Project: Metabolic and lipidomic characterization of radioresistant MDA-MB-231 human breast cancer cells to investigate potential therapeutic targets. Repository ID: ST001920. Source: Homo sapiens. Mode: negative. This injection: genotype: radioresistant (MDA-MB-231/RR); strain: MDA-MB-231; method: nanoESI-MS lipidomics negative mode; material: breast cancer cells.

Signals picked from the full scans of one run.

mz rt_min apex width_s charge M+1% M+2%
509.1 0.72 4.7e3 9 - - -
819.4 0.72 3.9e3 5 - - -
782.2 0.72 2.6e3 1 - - -
575.0 0.72 2.5e3 3 - - -
596.2 0.72 5.2e3 9 - - -
831.8 0.72 3.5e3 4 - - -
864.7 0.72 2.8e3 6 - - -
791.7 0.72 2.5e3 2 - - -
595.2 0.72 4.7e3 6 - - -
761.7 0.72 4.4e3 5 - - -
1067.5 0.72 3.4e3 5 - - -
642.0 0.72 3.2e3 5 - - -
592.9 0.72 3.0e3 10 - - -
626.2 0.72 2.8e3 17 - - -
761.1 0.72 6.7e3 15 - - -
808.9 0.72 4.8e3 5 - - -
758.0 0.72 4.7e3 9 - - -
1040.5 0.72 3.5e3 12 - - -
617.0 0.72 3.4e3 9 - - -
1062.4 0.72 3.4e3 14 - - -
509.9 0.72 2.9e3 2 - - -
507.0 0.72 2.7e3 9 - - -
1088.3 0.72 2.6e3 8 - - -
721.7 0.72 2.5e3 1 - - -
578.0 0.72 6.0e3 3 - - -
1064.5 0.72 3.5e3 3 - - -
764.5 0.72 2.7e3 9 - - -
538.7 0.73 5.9e3 16 - - -
631.0 0.73 4.6e3 7 - - -
589.6 0.73 3.1e3 6 - - -
718.2 0.73 2.6e3 1 - - -
606.2 0.73 4.7e3 4 - - -
609.6 0.73 4.7e3 3 - - -
614.1 0.73 4.4e3 12 - - -
600.3 0.73 3.6e3 4 - - -
750.7 0.73 2.7e3 1 1 69 -
581.6 0.73 2.7e3 1 - - -
863.6 0.73 4.3e3 7 - - -
774.5 0.73 3.5e3 7 - - -
598.3 0.73 3.2e3 4 - - -
1067.9 0.73 3.0e3 6 - - -
1041.6 0.73 2.9e3 2 - - -
607.3 0.73 5.8e3 6 - - -
610.7 0.73 5.5e3 1 - - -
557.9 0.73 4.4e3 6 - - -
834.3 0.73 2.8e3 2 - - -
583.6 0.74 6.0e3 5 - - -
887.6 0.74 5.6e3 7 - - -
566.5 0.74 5.4e3 3 - - -
606.6 0.74 5.4e3 1 - - -
613.2 0.74 4.8e3 5 - - -
617.3 0.74 3.2e3 3 - - -
626.2 0.74 3.1e3 9 - - -
595.7 0.74 3.0e3 2 - - -
622.2 0.74 2.5e3 1 - - -
790.4 0.74 4.6e3 4 - - -
666.1 0.74 3.6e3 2 - - -
533.8 0.74 3.0e3 7 - - -
667.2 0.74 2.9e3 2 - - -
638.1 0.74 2.7e3 10 - - -
716.6 0.74 2.6e3 3 - - -
1037.6 0.74 2.6e3 1 - - -
767.5 0.74 2.5e3 5 - - -
582.1 0.74 5.2e3 3 - - -
629.9 0.74 3.7e3 3 - - -
540.1 0.74 3.6e3 7 - - -
806.0 0.74 3.1e3 6 - - -
604.8 0.74 2.6e3 9 - - -
558.5 0.74 6.1e3 5 - - -
538.7 0.74 5.3e3 6 - - -
511.2 0.74 3.5e3 4 - - -
1091.2 0.74 3.1e3 4 - - -
693.4 0.74 3.0e3 8 - - -
1062.3 0.74 2.7e3 11 - - -
816.3 0.74 2.6e3 4 1 75 -
818.4 0.74 5.7e3 6 - - -
805.7 0.74 4.0e3 14 - - -
600.0 0.74 3.3e3 1 - - -
549.6 0.74 2.7e3 5 - - -
623.9 0.74 2.7e3 5 - - -
637.0 0.74 2.6e3 8 - - -
611.5 0.75 5.0e3 4 - - -
549.1 0.75 3.5e3 9 - - -
612.2 0.75 6.4e3 12 - - -
607.9 0.75 6.3e3 9 - - -
550.3 0.75 4.4e3 2 - - -
576.2 0.75 4.2e3 2 - - -
1040.6 0.75 3.9e3 6 1 62 -
775.6 0.75 3.4e3 3 - - -
1014.5 0.75 3.3e3 4 - - -
776.5 0.75 2.9e3 7 1 76 -
761.2 0.75 6.2e3 8 - - -
580.4 0.75 5.2e3 13 - - -
835.5 0.75 5.0e3 2 - - -
784.3 0.75 4.0e3 5 - - -
887.2 0.75 3.9e3 1 - - -
615.9 0.75 5.5e3 4 - - -
630.8 0.75 4.3e3 10 - - -
590.4 0.75 3.4e3 1 - - -
1064.1 0.75 3.1e3 15 - - -
863.9 0.75 3.1e3 1 - - -
1039.8 0.75 2.8e3 4 - - -
778.5 0.75 2.6e3 5 - - -
834.5 0.75 4.0e3 3 - - -
1065.8 0.75 4.0e3 12 - - -
719.6 0.75 3.8e3 5 - - -
630.6 0.75 3.8e3 5 - - -
865.6 0.75 3.6e3 4 1 59 -
632.5 0.75 3.3e3 5 - - -
1067.7 0.75 3.1e3 4 - - -
548.8 0.75 2.8e3 2 - - -
758.2 0.76 4.7e3 13 - - -
833.5 0.76 4.1e3 10 - - -
618.0 0.76 3.8e3 9 - - -
1060.0 0.76 2.5e3 4 - - -
883.6 0.76 2.5e3 4 - - -
750.6 0.76 4.9e3 3 - - -
806.8 0.76 4.3e3 1 - - -
606.1 0.76 3.8e3 5 - - -
835.0 0.76 2.9e3 2 - - -
1030.7 0.76 2.9e3 2 - - -
790.4 0.76 5.1e3 7 1 63 -
615.2 0.76 3.8e3 10 - - -
575.6 0.76 2.7e3 2 - - -
556.4 0.76 2.6e3 1 - - -
748.6 0.76 6.1e3 5 - - -
537.9 0.76 5.8e3 9 - - -
819.5 0.76 4.6e3 4 - - -
534.3 0.76 4.2e3 2 - - -
540.2 0.76 4.2e3 9 - - -
783.6 0.76 3.9e3 13 - - -
626.4 0.76 2.8e3 3 - - -
578.0 0.77 6.0e3 4 - - -
887.7 0.77 5.4e3 1 1 68 -
759.5 0.77 5.3e3 8 - - -
766.5 0.77 4.9e3 4 - - -
836.4 0.77 3.8e3 4 1 53 -
1012.3 0.77 2.8e3 7 - - -
792.5 0.77 2.8e3 3 - - -
538.2 0.77 4.6e3 4 - - -
633.1 0.77 4.5e3 13 1 65 -
633.3 0.77 3.4e3 5 - - -
593.1 0.77 2.9e3 3 - - -
639.6 0.77 2.5e3 7 - - -
748.6 0.77 6.5e3 6 - - -
535.7 0.77 6.4e3 5 - - -
832.1 0.77 3.3e3 5 - - -
641.1 0.77 3.2e3 13 - - -
805.2 0.77 3.0e3 4 - - -
639.2 0.77 2.5e3 9 - - -
561.5 0.77 6.2e3 4 - - -
761.6 0.77 5.1e3 2 - - -
783.9 0.77 4.2e3 14 - - -
560.3 0.77 4.2e3 5 - - -
616.5 0.77 3.5e3 2 - - -
567.4 0.77 3.3e3 1 - - -
550.6 0.77 2.7e3 4 - - -
807.4 0.77 6.5e3 2 - - -
592.1 0.77 5.1e3 8 - - -
612.9 0.77 5.1e3 4 - - -
607.8 0.77 4.7e3 2 - - -
552.1 0.77 4.1e3 6 - - -
1042.5 0.77 4.0e3 1 - - -
831.4 0.77 3.8e3 2 - - -
774.5 0.77 3.6e3 6 - - -
631.1 0.77 3.3e3 1 - - -
811.4 0.77 2.9e3 8 - - -
758.7 0.77 2.9e3 2 - - -
576.8 0.77 2.9e3 4 - - -
615.1 0.78 3.9e3 6 - - -
1038.4 0.78 3.2e3 1 - - -
509.9 0.78 3.0e3 7 - - -
747.6 0.78 6.5e3 2 - - -
511.3 0.78 4.0e3 1 - - -
1088.5 0.78 3.1e3 5 - - -
634.3 0.78 3.0e3 4 - - -
746.6 0.78 2.9e3 6 - - -
693.5 0.78 2.6e3 10 - - -
596.2 0.78 5.5e3 6 - - -
606.5 0.78 4.8e3 4 - - -
775.6 0.78 3.9e3 4 - - -
593.3 0.78 3.4e3 3 - - -
864.6 0.78 2.9e3 12 - - -
510.4 0.78 2.9e3 3 - - -
820.5 0.78 2.8e3 6 - - -
597.6 0.78 2.6e3 5 - - -
760.8 0.78 4.9e3 3 - - -
883.6 0.78 3.6e3 5 1 56 -
818.7 0.78 3.1e3 1 - - -
590.1 0.78 4.8e3 4 - - -
593.7 0.78 4.7e3 1 - - -
588.1 0.78 4.6e3 10 - - -
718.3 0.78 3.8e3 1 - - -
632.3 0.78 3.8e3 2 - - -
597.3 0.78 3.7e3 11 - - -
600.1 0.78 3.6e3 6 - - -
1063.7 0.78 3.4e3 2 1 96 -
793.4 0.78 2.8e3 4 - - -
1061.0 0.78 2.7e3 1 - - -
1032.8 0.78 2.5e3 1 - - -
1086.7 0.78 2.5e3 6 - - -
607.5 0.79 4.9e3 6 - - -
818.6 0.79 4.2e3 3 - - -
588.8 0.79 3.8e3 13 - - -
810.6 0.79 3.7e3 6 1 54 -
534.0 0.79 3.6e3 12 - - -
716.5 0.79 3.1e3 6 1 47 -
532.7 0.79 2.9e3 4 - - -
567.1 0.79 5.6e3 5 - - -
556.8 0.79 5.1e3 2 - - -
861.6 0.79 3.5e3 9 1 73 -
722.5 0.79 3.5e3 6 - - -
832.5 0.79 3.4e3 5 - - -
820.5 0.79 2.9e3 4 - - -
609.4 0.79 5.4e3 1 - - -
616.0 0.79 5.3e3 8 - - -
550.1 0.79 4.7e3 12 - - -
750.5 0.79 4.2e3 4 1 54 -
598.0 0.79 3.6e3 9 - - -
1041.2 0.79 3.3e3 8 - - -
1065.3 0.79 3.3e3 4 - - -
510.2 0.79 3.1e3 7 - - -
1067.3 0.79 3.0e3 2 - - -
771.7 0.79 2.7e3 3 - - -
590.0 0.79 5.8e3 9 - - -
561.6 0.79 5.6e3 2 - - -
511.0 0.79 4.6e3 9 - - -
589.1 0.79 4.1e3 6 - - -
757.6 0.79 3.5e3 3 - - -
1088.6 0.79 2.6e3 7 1 81 -
636.9 0.79 2.6e3 8 - - -
886.5 0.80 6.1e3 3 - - -
578.0 0.80 5.4e3 4 - - -
539.3 0.80 4.5e3 1 - - -
631.2 0.80 4.1e3 2 - - -
605.0 0.80 2.8e3 8 - - -
576.1 0.80 4.2e3 5 - - -
719.6 0.80 4.1e3 7 - - -
509.4 0.80 3.8e3 3 - - -
1039.5 0.80 2.9e3 7 1 101 -
643.2 0.80 2.7e3 3 - - -
1039.0 0.80 2.7e3 13 - - -
1013.0 0.80 2.6e3 12 - - -
759.4 0.80 5.3e3 10 - - -
836.5 0.80 3.9e3 5 - - -
579.3 0.80 3.9e3 6 - - -
1012.6 0.80 3.4e3 4 - - -
577.5 0.80 3.4e3 5 - - -
577.2 0.80 3.2e3 5 - - -
666.2 0.80 2.9e3 5 - - -
911.6 0.80 2.6e3 6 - - -
807.0 0.80 5.8e3 3 - - -
575.3 0.80 2.6e3 5 - - -
817.9 0.80 2.5e3 1 - - -
556.8 0.80 5.8e3 6 - - -
749.6 0.80 4.2e3 3 - - -
832.2 0.80 3.9e3 6 - - -
605.9 0.80 3.0e3 2 - - -
539.1 0.81 5.9e3 8 - - -
582.2 0.81 5.7e3 6 - - -
599.8 0.81 3.6e3 15 - - -
631.6 0.81 3.2e3 7 - - -
599.2 0.81 2.6e3 6 - - -
861.6 0.81 4.2e3 4 - - -
589.8 0.81 3.9e3 4 - - -
596.6 0.81 3.7e3 1 - - -
1041.5 0.81 2.9e3 3 - - -
1046.4 0.81 2.5e3 2 1 50 -
610.5 0.81 6.4e3 1 - - -
718.6 0.81 5.7e3 8 - - -
863.6 0.81 4.5e3 6 - - -
580.1 0.81 4.0e3 5 - - -
510.6 0.81 3.5e3 2 - - -
861.7 0.81 2.7e3 2 - - -
986.5 0.81 2.6e3 2 - - -
560.7 0.81 6.6e3 4 - - -
624.1 0.81 3.1e3 2 - - -
762.6 0.81 2.8e3 5 - - -
1065.5 0.81 2.6e3 1 - - -
612.6 0.81 4.9e3 5 - - -
593.0 0.81 4.3e3 1 - - -
557.7 0.81 3.3e3 3 - - -
599.2 0.81 2.9e3 15 - - -
1014.5 0.81 2.8e3 8 - - -
606.6 0.82 5.6e3 3 - - -
613.0 0.82 5.6e3 5 - - -
560.4 0.82 4.5e3 1 - - -
722.7 0.82 3.8e3 3 - - -
833.7 0.82 3.2e3 8 - - -
791.4 0.82 2.9e3 10 - - -
816.4 0.82 2.7e3 8 1 72 -
615.5 0.82 2.6e3 1 - - -
1042.7 0.82 2.6e3 7 - - -
558.4 0.82 4.7e3 1 - - -
568.2 0.82 4.7e3 14 - - -
762.2 0.82 3.6e3 13 - - -
1040.1 0.82 3.3e3 4 - - -
578.8 0.82 3.3e3 3 - - -
744.6 0.82 3.3e3 6 - - -
783.3 0.82 2.5e3 4 - - -
592.3 0.82 4.9e3 4 - - -
632.7 0.82 4.6e3 4 - - -
812.3 0.82 2.9e3 4 - - -
539.0 0.82 5.9e3 9 - - -
819.5 0.82 4.2e3 5 - - -
568.4 0.82 3.8e3 3 - - -
833.0 0.82 3.2e3 10 - - -
1065.4 0.82 3.2e3 4 - - -
630.2 0.82 3.2e3 6 - - -
834.7 0.82 3.0e3 3 - - -
887.6 0.82 5.2e3 4 - - -
559.9 0.82 5.0e3 5 - - -
511.1 0.82 4.7e3 7 - - -
837.5 0.82 3.4e3 4 1 65 -
1068.8 0.82 3.0e3 9 1 70 -
763.5 0.82 2.5e3 4 - - -
760.9 0.83 5.0e3 1 - - -
576.1 0.83 4.4e3 4 - - -
641.8 0.83 2.7e3 19 - - -
612.5 0.83 6.0e3 16 - - -
567.2 0.83 4.2e3 2 - - -
582.0 0.83 3.9e3 2 - - -
551.3 0.83 3.4e3 9 - - -
719.7 0.83 3.3e3 2 - - -
792.3 0.83 2.5e3 9 - - -
808.5 0.83 5.8e3 9 1 62 -
538.3 0.83 4.7e3 1 - - -
593.3 0.83 3.3e3 7 - - -
579.8 0.83 2.5e3 1 - - -
835.2 0.83 3.9e3 3 - - -
1067.1 0.83 3.7e3 2 - - -
805.5 0.83 3.5e3 4 - - -
1014.7 0.83 2.7e3 1 - - -
748.6 0.84 6.1e3 3 1 66 -
614.0 0.84 5.3e3 7 - - -
1040.8 0.84 2.8e3 1 1 79 -
558.0 0.84 4.7e3 4 - - -
790.1 0.84 4.4e3 3 - - -
721.6 0.84 3.1e3 7 - - -
1039.0 0.84 2.7e3 3 - - -
820.5 0.84 2.7e3 7 - - -
774.4 0.84 3.7e3 8 - - -
888.6 0.84 3.7e3 4 - - -
538.1 0.84 5.4e3 7 - - -
592.1 0.84 4.5e3 8 - - -
617.0 0.84 3.4e3 10 - - -
552.2 0.84 3.4e3 13 - - -
1067.3 0.84 3.3e3 7 - - -
583.6 0.85 5.4e3 2 - - -
761.2 0.85 5.4e3 8 - - -
776.6 0.85 3.8e3 6 1 57 -
1060.0 0.85 2.9e3 4 - - -
533.1 0.85 2.8e3 11 - - -
1042.3 0.85 2.7e3 6 - - -
831.0 0.85 2.7e3 2 - - -
569.2 0.85 2.6e3 11 - - -
818.4 0.85 5.7e3 6 - - -
750.6 0.85 4.1e3 8 1 58 -
632.4 0.85 3.3e3 1 - - -
778.5 0.85 2.8e3 6 1 71 -
1086.1 0.85 2.5e3 4 - - -
806.9 0.85 5.2e3 9 - - -
759.5 0.85 5.1e3 9 - - -
613.8 0.85 3.7e3 3 - - -
1067.0 0.85 3.6e3 2 - - -
1068.7 0.85 3.2e3 4 1 61 -
805.6 0.85 3.1e3 1 - - -
666.1 0.85 2.9e3 3 - - -
512.1 0.85 2.6e3 6 - - -
761.8 0.85 4.8e3 2 - - -
596.5 0.85 3.5e3 1 - - -
624.5 0.85 2.9e3 1 - - -
804.5 0.85 2.8e3 2 - - -
641.7 0.85 2.8e3 15 - - -
633.9 0.85 2.7e3 13 - - -
636.2 0.85 2.8e3 8 - - -
508.2 0.85 2.6e3 8 - - -
606.8 0.86 6.7e3 6 - - -
787.5 0.86 6.6e3 2 - - -
556.9 0.86 5.5e3 11 - - -
596.2 0.86 5.5e3 8 - - -
810.6 0.86 3.1e3 4 - - -
748.2 0.86 2.7e3 1 - - -
551.7 0.86 2.6e3 3 - - -
551.1 0.86 3.9e3 4 - - -
819.5 0.86 3.8e3 7 - - -
775.5 0.86 3.7e3 9 - - -
588.4 0.86 3.5e3 2 - - -
721.5 0.86 3.2e3 6 - - -
1086.8 0.86 2.6e3 7 - - -
536.0 0.86 6.5e3 1 - - -
534.4 0.86 5.8e3 4 - - -
834.4 0.86 4.2e3 6 - - -
721.6 0.86 3.5e3 5 - - -
757.6 0.86 3.1e3 3 - - -
720.6 0.86 3.0e3 1 - - -
595.1 0.86 4.9e3 9 - - -
630.5 0.86 4.0e3 11 - - -
580.0 0.86 3.9e3 2 - - -
580.9 0.86 3.7e3 10 - - -
